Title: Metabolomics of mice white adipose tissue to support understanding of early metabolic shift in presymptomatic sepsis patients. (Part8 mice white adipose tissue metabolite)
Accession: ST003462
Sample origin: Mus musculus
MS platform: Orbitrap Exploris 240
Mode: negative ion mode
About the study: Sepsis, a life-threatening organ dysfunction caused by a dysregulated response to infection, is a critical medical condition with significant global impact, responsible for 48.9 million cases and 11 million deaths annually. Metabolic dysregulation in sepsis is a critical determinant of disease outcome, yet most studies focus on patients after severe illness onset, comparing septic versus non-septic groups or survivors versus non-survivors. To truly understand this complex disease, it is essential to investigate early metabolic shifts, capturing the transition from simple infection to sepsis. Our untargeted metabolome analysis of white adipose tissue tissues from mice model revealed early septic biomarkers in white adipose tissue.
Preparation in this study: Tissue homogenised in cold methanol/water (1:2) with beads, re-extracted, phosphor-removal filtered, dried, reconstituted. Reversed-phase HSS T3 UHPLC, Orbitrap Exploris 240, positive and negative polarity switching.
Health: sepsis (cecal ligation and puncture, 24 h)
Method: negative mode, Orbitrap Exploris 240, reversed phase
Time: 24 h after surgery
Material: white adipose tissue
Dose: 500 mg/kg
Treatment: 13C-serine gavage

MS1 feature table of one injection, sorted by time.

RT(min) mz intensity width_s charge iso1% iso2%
8.60 174.926 3.6e4 4 - - -
8.60 406.862 3.1e4 5 - - -
8.62 236.929 1.1e5 62 - - -
8.62 222.950 8.1e4 45 - - -
8.62 170.910 7.8e4 40 - - -
8.62 162.893 7.2e4 51 - - -
8.62 250.884 5.0e4 67 - - -
8.62 222.901 4.7e4 36 - - -
8.63 388.874 1.4e5 60 - - -
8.63 303.913 1.4e5 57 - - -
8.63 602.793 1.1e5 65 - - -
8.63 466.816 8.2e4 61 - - -
8.63 102.933 6.9e4 3 - - -
8.63 233.155 6.7e4 4 - - -
8.63 172.894 5.6e4 41 - - -
8.63 410.812 4.8e4 22 - - -
8.63 88.933 4.2e4 32 - - -
8.63 188.888 4.1e4 49 - - -
8.63 330.827 3.3e4 16 - - -
8.63 214.880 3.3e4 4 - - -
8.63 271.874 3.2e4 11 - - -
8.63 305.870 3.2e4 9 - - -
8.63 764.694 3.2e4 4 - - -
8.64 122.894 8.8e4 29 - - -
8.64 508.874 4.7e4 60 - - -
8.64 505.801 4.7e4 12 - - -
8.64 299.825 3.5e4 7 - - -
8.64 130.875 3.2e4 6 - - -
8.65 178.978 1.7e5 84 - - -
8.65 525.808 7.8e4 11 - - -
8.65 347.841 3.3e4 9 - - -
8.65 414.851 3.1e4 15 - - -
8.66 494.790 8.8e4 77 - - -
8.66 216.883 8.5e4 40 - - -
8.66 247.902 8.1e4 55 - - -
8.66 523.774 5.2e4 73 - - -
8.66 309.857 3.9e4 22 - - -
8.66 480.811 3.7e4 13 - - -
8.66 333.865 3.6e4 9 - - -
8.66 488.778 3.4e4 9 - - -
8.66 302.874 3.0e4 38 - - -
8.67 223.901 1.0e5 5 - - -
8.67 271.893 7.8e4 70 - - -
8.67 226.966 7.6e4 85 - - -
8.67 670.780 7.4e4 59 - - -
8.67 178.904 4.3e4 40 - - -
8.67 187.873 3.5e4 6 - - -
8.67 483.792 3.4e4 13 - - -
8.67 598.779 3.3e4 9 - - -
8.67 790.695 3.1e4 9 - - -
8.67 687.756 3.1e4 3 - - -
8.68 226.892 1.7e5 50 - - -
8.68 456.861 1.7e5 49 - - -
8.68 219.863 1.5e5 57 - - -
8.68 420.841 1.2e5 59 - - -
8.68 242.887 7.5e4 57 - - -
8.68 102.934 7.1e4 6 - - -
8.68 536.805 6.5e4 53 - - -
8.68 235.858 5.5e4 63 - - -
8.68 576.863 4.7e4 9 - - -
8.68 83.931 4.2e4 19 - - -
8.68 498.785 4.0e4 28 - - -
8.68 257.920 3.7e4 14 - - -
8.68 187.889 3.7e4 61 - - -
8.69 521.774 1.2e5 57 - - -
8.69 458.161 8.5e4 3 - - -
8.69 448.132 7.4e4 3 - - -
8.69 592.836 7.2e4 59 - - -
8.69 436.132 4.1e4 52 - - -
8.69 458.862 3.8e4 6 - - -
8.69 233.890 3.4e4 11 - - -
8.69 262.858 3.2e4 5 - - -
8.69 274.960 3.1e4 5 - - -
8.70 335.862 1.7e5 76 - - -
8.70 660.824 4.3e4 15 - - -
8.70 538.826 3.7e4 6 - - -
8.70 518.831 3.3e4 8 - - -
8.71 240.872 1.2e5 45 - - -
8.71 378.918 9.1e4 49 - - -
8.71 594.837 3.1e4 14 - - -
8.73 212.921 6.1e4 12 - - -
8.73 143.932 4.6e4 53 - - -
8.73 348.839 4.4e4 38 - - -
8.73 346.864 4.1e4 11 - - -
8.73 276.896 3.1e4 5 - - -
8.73 392.894 3.1e4 6 - - -
8.74 524.849 9.5e4 56 - - -
8.74 174.908 8.6e4 50 - - -
8.74 205.883 4.9e4 51 - - -
8.74 511.828 4.7e4 11 - - -
8.74 673.743 3.0e4 6 - - -
8.75 136.902 6.9e4 32 - - -
8.75 146.935 5.3e4 65 - - -
8.75 163.978 3.9e4 65 - - -
8.76 223.901 9.3e4 4 - - -
8.76 371.901 8.5e4 77 - - -
8.76 158.939 3.9e4 3 - - -
8.77 384.161 1.1e5 10 1 31 -
8.77 529.802 7.8e4 38 - - -
8.77 390.872 4.5e4 26 - - -
8.78 92.920 1.2e5 6 - - -
8.78 561.176 7.0e4 5 - - -
8.79 715.201 1.6e5 5 1 42 -
8.79 549.203 1.4e5 5 - - -
8.79 570.211 1.3e5 6 - - -
8.79 793.136 1.2e5 5 - - -
8.79 229.937 1.1e5 7 - - -
8.79 629.220 9.5e4 4 - - -
8.79 574.145 8.4e4 4 - - -
8.79 118.993 8.3e4 7 - - -
8.79 695.213 6.9e4 5 - - -
8.79 442.167 6.9e4 5 - - -
8.80 265.148 2.0e5 5 - - -
8.80 565.239 1.9e5 4 1 43 -
8.80 624.216 1.8e5 6 - - -
8.80 203.087 1.8e5 4 - - -
8.80 551.197 1.2e5 4 - - -
8.80 687.193 1.1e5 5 - - -
8.80 554.196 9.9e4 4 - - -
8.80 542.247 7.9e4 5 - - -
8.80 102.826 6.8e4 3 - - -
8.80 616.272 6.4e4 5 - - -
8.80 755.181 6.2e4 5 - - -
8.80 141.936 5.1e4 9 - - -
8.81 494.228 1.5e5 4 1 39 -
8.81 544.260 1.4e5 3 - - -
8.81 524.292 1.4e5 3 - - -
8.81 751.513 1.4e5 3 - - -
8.81 469.264 1.4e5 4 - - -
8.81 157.931 1.3e5 7 - - -
8.81 555.196 1.3e5 4 - - -
8.81 677.461 1.3e5 3 - - -
8.81 203.074 1.2e5 4 - - -
8.81 615.195 1.2e5 4 - - -
8.81 833.540 1.2e5 3 - - -
8.81 143.952 1.2e5 7 - - -
8.81 906.541 1.2e5 3 - - -
8.81 509.204 1.1e5 3 - - -
8.81 530.205 1.1e5 4 - - -
8.81 555.239 1.0e5 5 - - -
8.81 293.178 1.0e5 4 - - -
8.81 495.267 9.2e4 4 - - -
8.81 102.934 9.1e4 8 - - -
8.81 572.147 8.7e4 4 - - -
8.81 353.200 8.5e4 3 - - -
8.81 114.329 8.4e4 3 - - -
8.81 102.828 8.0e4 3 - - -
8.81 935.510 7.7e4 4 - - -
8.81 944.518 7.2e4 3 - - -
8.81 248.922 7.2e4 7 - - -
8.81 669.161 6.6e4 4 - - -
8.81 803.093 5.7e4 4 - - -
8.81 189.940 5.1e4 5 - - -
8.82 403.953 2.0e5 6 1 30 -
8.82 609.251 1.9e5 5 - - -
8.82 560.183 1.7e5 5 - - -
8.82 455.188 1.3e5 5 - - -
8.82 561.232 1.2e5 5 - - -
8.82 509.236 1.0e5 4 - - -
8.82 945.523 1.0e5 3 - - -
8.82 390.907 1.0e5 12 - - -
8.82 569.306 9.9e4 4 - - -
8.82 692.205 9.9e4 5 - - -
8.82 611.156 9.3e4 5 - - -
8.82 677.238 9.1e4 5 - - -
8.82 397.226 6.4e4 5 - - -
8.82 805.093 6.2e4 5 - - -
8.82 186.934 6.1e4 5 - - -
8.82 187.098 6.0e4 7 - - -
8.82 737.149 5.8e4 5 - - -
8.82 671.218 5.4e4 4 - - -
8.82 126.905 5.3e4 16 - - -
8.82 297.925 4.2e4 101 - - -
8.83 658.164 1.9e5 5 1 58 -
8.83 615.268 1.8e5 6 - - -
8.83 761.198 1.4e5 6 - - -
8.83 393.250 1.3e5 3 - - -
8.83 647.206 1.2e5 5 - - -
8.83 255.929 1.2e5 9 - - -
8.83 376.891 1.1e5 9 - - -
8.83 647.132 1.0e5 5 - - -
8.83 101.981 6.4e4 16 - - -
8.83 231.925 4.7e4 3 - - -
8.85 185.947 9.3e4 8 - - -
8.85 147.942 4.1e4 5 - - -
8.86 569.206 1.5e5 3 - - -
8.86 436.132 1.3e5 3 - - -
8.86 446.162 1.1e5 4 - - -
8.86 445.149 9.9e4 3 - - -
8.86 92.920 9.1e4 18 - - -
8.86 143.935 8.6e4 3 - - -
8.87 394.152 1.1e5 4 - - -
8.87 377.161 9.8e4 3 - - -
8.88 278.890 4.2e4 14 - - -
8.88 417.849 3.5e4 8 - - -
8.88 323.169 3.1e4 14 - - -
8.88 176.949 3.1e4 5 - - -
8.89 362.941 3.3e4 8 - - -
8.89 483.792 3.1e4 5 - - -
8.90 390.872 4.0e4 12 - - -
8.90 524.776 3.6e4 5 - - -
8.90 318.872 3.3e4 5 - - -
8.90 414.851 3.0e4 7 - - -
8.91 160.977 3.9e4 21 - - -
8.91 474.193 3.6e4 23 - - -
8.91 463.890 3.3e4 7 - - -
8.91 690.750 3.2e4 11 - - -
8.91 477.779 3.0e4 4 - - -
8.92 223.901 1.1e5 10 - - -
8.92 462.878 9.2e4 148 - - -
8.92 156.895 4.6e4 203 - - -
8.92 489.825 4.1e4 18 - - -
8.92 556.720 3.7e4 11 - - -
8.92 184.890 3.7e4 20 - - -
8.92 654.805 3.5e4 7 - - -
8.92 124.891 3.4e4 9 - - -
8.93 600.008 1.2e5 3 - - -
8.93 511.963 1.0e5 3 - - -
8.93 525.986 1.0e5 3 - - -
8.93 219.951 9.0e4 11 - - -
8.93 513.960 8.1e4 3 - - -
8.93 145.924 7.0e4 5 - - -
8.93 519.996 7.0e4 3 - - -
8.93 503.067 6.2e4 3 - - -
8.93 556.817 4.0e4 12 - - -
8.93 218.952 3.6e4 5 - - -
8.93 325.907 3.1e4 6 - - -
8.94 530.025 1.4e5 3 1 41 -
8.94 130.936 9.8e4 7 - - -
8.94 102.934 8.4e4 13 - - -
8.94 518.041 7.4e4 3 - - -
8.94 200.859 6.0e4 6 - - -
8.94 121.905 6.0e4 9 - - -
8.94 283.856 4.9e4 22 - - -
8.94 183.856 4.8e4 3 - - -
8.94 184.856 4.4e4 22 - - -
8.94 496.790 4.4e4 36 - - -
8.94 165.844 4.1e4 8 - - -
8.94 171.879 4.1e4 26 - - -
8.94 147.947 4.0e4 24 - - -
8.94 203.074 3.6e4 13 - - -
8.94 174.926 3.6e4 12 - - -
8.94 324.908 3.5e4 49 - - -
8.94 121.923 3.4e4 9 - - -
8.96 330.827 4.8e4 8 - - -
8.96 519.778 4.2e4 15 - - -
8.96 394.817 3.3e4 9 - - -
8.96 406.862 3.0e4 19 - - -
8.97 447.144 1.2e5 7 - - -
8.97 525.087 1.1e5 6 - - -
8.97 457.099 1.0e5 7 1 27 -
8.97 593.074 7.3e4 6 - - -
8.97 544.818 4.2e4 9 - - -
8.97 134.988 3.9e4 12 - - -
8.97 182.902 3.5e4 5 - - -
8.98 661.062 6.7e4 5 - - -
8.98 515.131 5.5e4 5 - - -
8.98 175.962 4.4e4 14 - - -
8.98 672.781 4.2e4 9 - - -
8.98 671.017 3.8e4 3 - - -
8.98 517.779 3.7e4 23 - - -
8.98 305.870 3.4e4 25 - - -
8.98 793.690 3.3e4 11 - - -
8.98 498.102 3.3e4 3 - - -
8.98 507.876 3.2e4 9 - - -
8.99 396.146 1.0e5 7 - - -
8.99 199.887 5.9e4 8 - - -
8.99 318.798 4.6e4 23 - - -
8.99 308.864 4.1e4 14 - - -
8.99 314.848 3.6e4 10 - - -
8.99 481.793 3.5e4 4 - - -
8.99 216.870 3.4e4 9 - - -
8.99 452.923 3.4e4 3 - - -
8.99 204.974 3.0e4 5 - - -
9.00 619.767 6.2e4 16 - - -
9.00 224.909 5.4e4 34 - - -
9.00 209.919 3.6e4 6 - - -
9.01 251.938 4.2e4 18 - - -
9.01 410.812 3.5e4 10 - - -
9.01 468.817 3.2e4 14 - - -
9.02 342.854 4.7e4 17 - - -
9.02 222.901 4.4e4 11 - - -
9.02 88.933 4.3e4 14 - - -
9.02 171.886 4.2e4 9 - - -
9.02 426.829 3.8e4 18 - - -
9.02 176.949 3.2e4 5 - - -
9.03 293.179 5.5e4 8 - - -
9.03 180.919 3.6e4 9 - - -
9.03 518.831 3.1e4 3 - - -
9.04 141.868 3.8e4 6 - - -
9.05 418.130 1.2e5 3 - - -
9.05 410.098 7.5e4 3 - - -
9.05 400.069 6.9e4 3 - - -
9.05 492.167 5.1e4 3 - - -
9.05 214.880 3.5e4 15 - - -
9.05 598.779 3.1e4 10 - - -
9.06 398.072 9.6e4 5 - - -
9.06 489.176 6.4e4 3 - - -
9.06 438.178 6.1e4 3 - - -
9.06 155.897 4.6e4 209 - - -
9.06 147.942 4.2e4 8 - - -
9.06 756.740 3.7e4 22 - - -
9.06 539.826 3.1e4 22 - - -
9.08 383.221 6.9e4 4 - - -
9.08 593.100 6.4e4 5 - - -
9.08 598.854 4.8e4 32 - - -
9.08 463.891 4.2e4 11 - - -
9.08 510.083 4.1e4 3 - - -
9.08 346.864 3.6e4 26 - - -
9.09 514.149 1.6e5 5 - - -
9.09 482.138 1.2e5 5 - - -
9.09 219.951 9.5e4 13 - - -
9.09 497.112 8.6e4 5 - - -
9.09 738.022 7.2e4 4 - - -
9.09 434.137 6.4e4 3 - - -
9.09 508.135 5.4e4 4 - - -
9.09 444.165 5.0e4 3 - - -
9.09 480.140 4.9e4 4 - - -
9.09 417.208 4.7e4 5 - - -
9.09 463.151 4.2e4 3 - - -
9.09 480.811 4.1e4 34 - - -
9.09 484.135 4.0e4 4 - - -
9.09 174.865 3.7e4 6 - - -
9.09 727.993 3.5e4 3 - - -
9.09 330.899 3.3e4 16 - - -
9.09 256.921 3.3e4 5 - - -
9.09 152.978 3.1e4 7 - - -
9.09 616.769 3.0e4 8 - - -
9.10 550.125 7.0e4 4 - - -
9.10 455.188 6.1e4 9 - - -
9.10 241.914 5.4e4 11 - - -
9.10 490.169 4.9e4 4 - - -
9.10 130.984 3.8e4 10 - - -
9.10 83.931 3.7e4 8 - - -
9.10 414.851 3.6e4 5 - - -
9.10 162.933 3.1e4 5 - - -
9.10 327.906 3.0e4 16 - - -
9.11 206.855 6.7e4 27 - - -
9.11 544.818 4.8e4 24 - - -
9.11 464.803 4.6e4 38 - - -
9.11 452.923 4.5e4 20 - - -
9.11 266.896 3.4e4 14 - - -
9.11 591.762 3.2e4 5 - - -
9.11 417.891 3.0e4 7 - - -
9.12 102.933 6.6e4 5 - - -
9.13 204.897 4.4e4 28 - - -
9.13 348.839 3.3e4 23 - - -
9.13 450.842 3.1e4 9 - - -
9.14 532.220 2.0e5 4 1 27 35
9.14 542.249 2.0e5 4 1 25 -
9.14 524.188 6.2e4 3 - - -
9.14 555.227 5.7e4 3 - - -
9.14 178.904 4.2e4 48 - - -
9.14 579.812 3.5e4 5 - - -
9.14 530.792 3.3e4 5 - - -
9.15 522.192 7.9e4 5 - - -
9.16 576.862 3.9e4 17 - - -
9.16 149.004 3.7e4 24 - - -
9.16 507.876 3.2e4 5 - - -
9.16 793.691 3.2e4 19 - - -
9.17 200.859 6.4e4 4 - - -
9.17 624.755 4.4e4 86 - - -
9.17 131.944 4.2e4 3 - - -
9.17 221.842 3.9e4 22 - - -
9.17 468.816 3.0e4 16 - - -
9.19 489.214 1.6e5 4 - - -
9.19 223.901 1.1e5 15 - - -
9.19 557.202 9.9e4 3 - - -
9.19 567.157 6.8e4 3 - - -
9.19 121.904 6.2e4 3 - - -
9.19 219.845 5.4e4 38 - - -
9.19 222.901 5.0e4 21 - - -
9.19 237.931 4.7e4 24 - - -
9.19 212.921 4.7e4 7 - - -
9.19 175.961 4.6e4 33 - - -
9.19 132.923 4.3e4 7 - - -
9.19 171.886 4.1e4 11 - - -
9.19 635.145 3.8e4 3 - - -
9.19 256.868 3.5e4 46 - - -
9.19 271.874 3.4e4 5 - - -
9.19 218.952 3.0e4 9 - - -
9.20 133.907 1.3e5 27 - - -
9.20 506.204 1.2e5 4 - - -
9.20 269.877 5.0e4 32 - - -
9.20 624.707 4.5e4 46 - - -
9.20 308.864 4.2e4 41 - - -
9.20 669.749 4.1e4 32 - - -
9.20 165.844 4.1e4 4 - - -
9.20 126.874 3.8e4 12 - - -
9.20 266.896 3.8e4 14 - - -
9.20 263.866 3.7e4 22 - - -
9.20 703.134 3.5e4 3 - - -
9.20 133.904 3.1e4 23 - - -
9.20 466.797 3.1e4 9 - - -
9.20 265.878 3.0e4 7 - - -
9.20 271.228 3.0e4 5 - - -
9.21 219.951 1.1e5 12 - - -
9.21 214.926 4.7e4 5 - - -
9.21 617.768 3.8e4 28 - - -
9.21 216.871 3.7e4 5 - - -
